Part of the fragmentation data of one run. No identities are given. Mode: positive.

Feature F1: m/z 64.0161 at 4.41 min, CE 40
s (> 30 %):
50.2131,51.5111,52.5397,53.1022,53.2669,54.1899,54.7844,55.2718,55.7965,56.7402,60.1095,60.5311,60.9006,62.0692,62.0847

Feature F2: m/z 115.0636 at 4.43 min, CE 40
s (> 30 %):
70.0655,72.0810,86.0717,87.0693,87.0752,98.0605

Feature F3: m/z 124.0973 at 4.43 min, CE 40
s (> 30 %):
52.9643,55.0756,83.0607,89.8702,96.0812

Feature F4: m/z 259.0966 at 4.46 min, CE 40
s (> 30 %):
259.0970
w (≤ 10 %):
58.0655,81.0702,97.0644,130.0435,178.0671,185.0335,199.0204,214.0927

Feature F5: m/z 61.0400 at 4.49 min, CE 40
s (> 30 %):
61.0399
w (≤ 10 %):
53.8809

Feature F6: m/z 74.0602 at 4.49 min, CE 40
s (> 30 %):
74.0602
w (≤ 10 %):
56.0498

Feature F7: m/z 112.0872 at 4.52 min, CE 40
s (> 30 %):
70.0655,95.0248,95.0610,98.1164,112.0871
m (10–30 %):
91.0485

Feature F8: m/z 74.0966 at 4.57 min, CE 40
s (> 30 %):
74.0966
w (≤ 10 %):
56.0500

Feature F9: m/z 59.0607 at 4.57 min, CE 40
s (> 30 %):
59.0608
m (10–30 %):
59.0495

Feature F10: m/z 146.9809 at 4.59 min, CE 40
s (> 30 %):
123.9644,130.0289
m (10–30 %):
75.9230

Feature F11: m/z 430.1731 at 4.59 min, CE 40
s (> 30 %):
73.0469,91.0573,360.0289

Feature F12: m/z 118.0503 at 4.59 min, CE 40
s (> 30 %):
58.0655,59.0733
w (≤ 10 %):
95.0495

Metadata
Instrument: Thermo Q Exactive HF-X Orbitrap
Run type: pooled QC
Method: positive ion data-dependent MS/MS
This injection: material: Blood (serum); chromatography: HILIC; SeQuant ZIC- pHILIC (150 x 2.1mm,5um)
Data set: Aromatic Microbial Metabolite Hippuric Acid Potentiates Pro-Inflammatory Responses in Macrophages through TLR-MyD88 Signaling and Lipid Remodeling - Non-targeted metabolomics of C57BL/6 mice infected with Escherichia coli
